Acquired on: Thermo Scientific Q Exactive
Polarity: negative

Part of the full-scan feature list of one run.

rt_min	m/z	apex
17.63	969.034	3.5e5
17.64	897.498	4.0e5
17.64	764.528	3.2e5
17.64	992.995	2.9e5
17.64	776.510	6.6e5
17.64	963.974	3.4e5
17.64	141.956	2.8e5
17.64	744.014	2.6e5
17.65	140.889	1.1e6
17.65	987.012	3.5e5
17.65	128.005	3.3e5
17.65	222.892	1.0e6
17.65	799.047	7.2e5
17.65	106.041	6.4e5
17.65	973.528	6.1e5
17.65	881.972	4.8e5
17.65	721.959	4.2e5
17.65	685.978	4.0e5
17.65	522.011	3.8e5
17.65	652.962	3.7e5
17.65	633.539	3.5e5
17.65	488.984	3.2e5
17.65	767.983	2.9e5
17.65	734.971	2.0e5
17.66	676.965	9.0e5
17.66	869.991	8.0e5
17.66	858.513	7.3e5
17.66	583.983	5.2e5
17.66	265.017	4.9e5
17.66	896.020	4.3e5
17.66	785.014	3.9e5
17.66	985.509	3.5e5
17.66	981.517	3.0e5
17.66	755.476	2.8e5
17.66	563.013	1.2e6
17.66	304.819	9.8e5
17.66	850.525	8.8e5
17.66	665.485	8.0e5
17.66	799.969	7.8e5
17.66	951.994	7.4e5
17.66	603.973	6.1e5
17.66	129.056	5.2e5
17.66	915.486	4.7e5
17.66	847.031	4.2e5
17.66	673.473	3.4e5
17.66	860.939	3.2e5
17.66	534.995	3.0e5
17.67	717.966	9.9e5
17.67	838.043	9.8e5
17.67	723.025	8.2e5
17.67	386.734	5.6e5
17.67	770.948	4.5e5
17.67	933.028	3.7e5
17.67	882.473	3.1e5
17.67	139.728	2.6e5
17.67	305.855	2.5e5
17.67	210.000	1.8e5
17.67	120.038	4.9e5
17.67	562.972	4.5e5
17.67	829.990	4.2e5
17.67	877.977	3.9e5
17.67	726.980	3.4e5
17.68	529.986	3.1e5
17.68	684.980	3.0e5
17.68	386.783	1.5e6
17.68	928.532	4.2e5
17.68	870.992	3.5e5
17.68	604.474	3.1e5
17.68	155.033	2.7e5
17.68	468.639	2.1e5
17.69	809.524	1.1e6
17.69	468.705	7.6e5
17.69	390.034	7.2e5
17.69	788.491	6.0e5
17.69	955.987	5.3e5
17.69	701.992	5.3e5
17.69	365.964	4.1e5
17.69	772.017	3.4e5
17.69	225.994	2.9e5
17.69	945.009	3.2e5
17.69	708.947	1.8e5
17.70	781.004	4.4e5
17.70	806.032	2.8e5
17.71	223.148	1.0e6
17.71	305.228	9.5e5
17.71	910.993	9.2e5
17.71	82.003	6.9e5
17.71	837.981	6.2e5
17.71	940.013	6.1e5
17.71	550.620	4.2e5
17.71	846.532	3.7e5
17.71	859.013	3.6e5
17.71	963.974	2.8e5
17.71	750.981	1.4e6
17.71	920.045	7.2e5
17.71	387.319	5.8e5
17.71	870.493	5.3e5
17.71	759.471	5.2e5
17.71	879.547	5.0e5
17.71	563.515	4.7e5
17.71	703.013	4.2e5
17.71	554.041	4.1e5
17.71	643.979	3.5e5
17.71	156.928	3.4e5
17.72	862.004	1.3e6
17.72	756.040	1.3e6
17.72	674.038	1.1e6
17.72	891.526	7.2e5
17.72	838.545	5.4e5
17.72	944.508	5.1e5
17.72	795.976	4.5e5
17.72	810.024	4.5e5
17.72	621.998	1.8e5
17.72	932.026	8.3e5
17.72	624.984	4.6e5
17.72	911.494	4.1e5
17.73	973.028	5.3e5
17.73	635.992	5.1e5
17.73	362.982	4.3e5
17.73	344.959	4.2e5
17.73	101.061	3.5e5
17.73	488.984	3.1e5
17.73	849.985	2.0e5
17.73	944.007	9.6e5
17.73	715.540	7.9e5
17.73	710.481	7.3e5
17.73	962.049	5.8e5
17.73	545.973	4.9e5
17.73	584.980	1.8e5
17.74	717.045	1.2e6
17.74	728.022	8.2e5
17.74	903.508	6.5e5
17.74	863.009	4.2e5
17.74	469.419	3.3e5
17.74	511.027	3.3e5
17.74	757.042	2.4e5
17.74	686.519	1.4e6
17.74	891.025	1.4e6
17.74	829.491	7.4e5
17.74	981.016	3.9e5
17.74	662.010	3.9e5
17.74	493.492	3.4e5
17.74	166.984	3.3e5
17.74	677.466	3.3e5
17.74	587.475	3.1e5
17.74	570.986	2.6e5
17.74	693.965	1.8e5
17.75	669.479	7.5e5
17.75	674.539	5.5e5
17.75	932.528	5.3e5
17.75	592.029	5.1e5
17.75	429.024	4.4e5
17.75	723.527	4.1e5
17.75	472.037	4.1e5
17.75	928.033	3.9e5
17.75	850.024	1.4e6
17.75	735.007	1.4e6
17.75	986.011	1.0e6
17.75	469.354	8.2e5
17.75	817.510	6.7e5
17.75	797.542	6.4e5
17.75	386.737	5.1e5
17.75	605.017	4.9e5
17.75	823.010	4.1e5
17.75	695.006	3.8e5
17.75	633.541	3.6e5
17.76	653.004	1.2e6
17.76	858.011	1.1e6
17.76	624.484	9.0e5
17.76	899.013	7.4e5
17.76	764.027	6.9e5
17.76	955.989	4.1e5
17.76	591.992	3.9e5
17.76	509.988	3.9e5
17.76	969.033	3.5e5
17.76	837.479	3.0e5
17.76	537.017	1.9e5
17.76	881.972	6.4e5
17.76	887.031	6.1e5
17.76	805.530	4.3e5
17.76	792.985	3.5e5
17.76	767.982	3.3e5
17.76	412.992	3.2e5
17.77	769.023	5.6e5
17.77	777.010	5.0e5
17.77	602.977	4.2e5
17.77	157.123	3.3e5
17.77	927.972	2.5e5
17.77	694.005	1.4e6
17.77	646.019	6.4e5
17.77	985.507	4.3e5
17.77	550.616	3.9e5
17.77	718.047	3.7e5
17.77	612.504	3.5e5
17.77	652.962	3.5e5
17.77	261.979	1.9e5
17.77	897.020	1.8e5
17.78	805.029	7.7e5
17.78	710.480	5.7e5
17.78	653.505	5.6e5
17.78	900.013	3.3e5
17.78	978.023	3.2e5
17.78	887.532	3.1e5
17.78	841.974	1.8e5
17.78	386.782	1.4e6
17.78	776.008	1.3e6
17.78	963.975	4.4e5
17.78	940.516	4.2e5
17.78	992.995	3.9e5
17.79	846.031	6.2e5
17.79	387.277	5.7e5
17.79	877.978	5.1e5
17.79	674.975	4.6e5
17.79	265.017	3.8e5
17.79	142.076	3.8e5
17.79	959.981	2.9e5
17.79	706.487	9.1e5
17.79	541.979	8.7e5
17.79	583.482	6.3e5
17.79	635.963	6.1e5
17.79	783.995	5.3e5
17.79	673.473	4.7e5
17.79	865.999	4.6e5
17.79	911.993	4.3e5
17.79	772.015	3.4e5
17.79	488.005	3.3e5
17.79	923.473	3.0e5
17.79	641.023	2.4e5
17.80	828.990	1.4e6
17.80	222.893	9.2e5
17.80	713.973	8.5e5
17.80	304.821	8.4e5
17.80	735.508	6.6e5
17.80	795.976	6.4e5
17.80	977.021	5.9e5
17.80	701.992	5.4e5
17.80	841.472	5.2e5
17.80	729.946	4.1e5
17.80	967.967	4.0e5
17.80	553.960	3.9e5
17.80	906.999	3.8e5
17.80	389.006	3.7e5
17.80	800.967	3.2e5
17.80	612.002	9.0e5
17.80	758.968	8.7e5
17.80	742.993	7.5e5
17.80	747.489	6.8e5
17.80	717.966	6.6e5
17.80	660.990	5.1e5
17.80	889.960	4.5e5
17.80	643.979	4.3e5
17.80	807.956	4.0e5
17.80	748.988	3.5e5
17.80	632.471	3.5e5
17.80	825.497	3.3e5
17.80	708.946	3.3e5
17.81	568.986	1.3e6
17.81	676.966	7.0e5
17.81	681.459	4.4e5
17.81	525.999	3.5e5
17.81	756.952	3.2e5
17.81	893.952	3.1e5
17.81	942.941	6.2e5
17.81	626.945	4.7e5
17.81	848.958	4.0e5
17.81	763.962	3.8e5
17.81	402.742	3.1e5
17.81	570.962	3.0e5
17.82	631.969	1.1e6
17.82	747.989	6.9e5
17.82	606.942	1.6e6
17.82	852.952	1.1e6
17.82	934.954	9.5e5
17.82	462.938	9.4e5
17.82	606.999	8.5e5
17.82	650.987	7.0e5
17.82	639.957	6.7e5
17.82	684.952	5.9e5
17.82	594.962	5.7e5
17.82	725.953	5.4e5
17.82	824.996	5.2e5
17.82	766.955	5.2e5
17.82	561.976	4.6e5
17.82	337.975	4.5e5
17.82	803.963	4.1e5
17.82	509.968	4.0e5
17.82	387.316	3.9e5
17.82	611.961	3.7e5
17.82	651.937	3.6e5
17.82	378.962	3.4e5
17.82	549.966	3.4e5
17.82	756.981	3.0e5
17.82	811.949	3.0e5
17.82	619.990	2.8e5
17.82	714.956	1.9e5
17.82	97.027	1.9e5
17.83	680.958	1.4e6
17.83	598.955	1.2e6
17.83	223.147	7.5e5
17.83	158.995	6.7e5
17.83	860.939	5.4e5
17.83	712.964	5.4e5
17.83	721.959	5.3e5
17.83	868.925	4.3e5
17.83	794.967	3.6e5
17.83	774.941	2.9e5
17.83	958.915	2.8e5
17.83	78.959	1.0e6
17.83	486.983	6.8e5
17.83	714.474	4.7e5
17.83	950.928	4.0e5
17.83	139.731	3.2e5
17.83	845.964	2.8e5
17.84	544.941	7.8e5
17.84	516.952	7.0e5
17.84	704.919	5.5e5
17.84	643.950	4.7e5
17.84	786.922	4.4e5
17.84	647.943	4.2e5
17.84	733.940	3.8e5
17.84	666.961	3.5e5
17.84	510.963	3.3e5
17.84	143.108	3.2e5
17.84	591.469	3.1e5
17.84	640.458	2.6e5
17.84	660.950	2.6e5
17.84	600.933	2.2e5
17.84	524.938	1.3e6
17.84	338.969	6.8e5
17.84	630.960	5.4e5
17.84	444.991	4.1e5
17.84	689.947	3.8e5
17.84	778.936	3.7e5
17.84	692.939	2.7e5
17.84	512.958	2.6e5
17.84	618.951	2.3e5
17.84	296.959	2.2e5
17.84	726.455	2.2e5
17.85	502.976	6.7e5
17.85	358.953	6.2e5
17.85	696.933	5.8e5
17.85	389.291	5.8e5
17.85	502.957	4.6e5
17.85	569.963	4.0e5
17.85	646.934	3.1e5
17.85	772.928	3.1e5
17.85	728.938	3.0e5
17.85	560.915	2.9e5
17.85	690.923	2.9e5
17.85	608.942	2.6e5
17.85	142.085	2.6e5
17.85	504.971	2.5e5
17.85	240.998	2.4e5
17.85	434.948	6.8e5
17.85	222.895	5.5e5
17.85	548.957	5.2e5
17.85	584.959	5.2e5
17.85	240.973	4.2e5
17.85	602.949	3.9e5
17.85	404.979	2.8e5
17.85	417.322	2.6e5
17.85	180.932	2.4e5
17.85	520.945	2.1e5
17.86	196.983	1.6e6
17.86	254.968	1.1e6
17.86	114.980	3.7e5
17.86	120.017	3.5e5
17.86	607.944	2.7e5
17.86	592.946	2.6e5
17.86	98.974	2.6e5
17.86	322.976	2.1e5
17.86	256.966	2.1e5
17.86	561.947	2.1e5
17.86	283.961	2.0e5
17.86	198.982	2.0e5
17.86	482.928	2.0e5
17.86	262.876	1.9e5
17.86	238.876	1.9e5
17.86	420.954	1.9e5
17.86	294.961	1.0e6
17.86	442.936	8.0e5
17.86	540.970	7.4e5
17.86	466.954	6.7e5
17.86	674.949	4.0e5
17.86	478.912	3.5e5
17.86	540.912	2.9e5
17.86	460.965	2.9e5
17.86	566.925	2.8e5
17.86	392.938	2.6e5
17.86	314.906	2.6e5
17.86	484.920	2.4e5
17.86	712.906	2.3e5
17.86	794.909	2.0e5
17.86	171.139	1.8e5
17.86	556.944	1.8e5
17.87	380.935	1.3e6
17.87	213.086	5.5e5
17.87	614.929	4.5e5
17.87	622.917	4.1e5
17.87	564.931	3.5e5
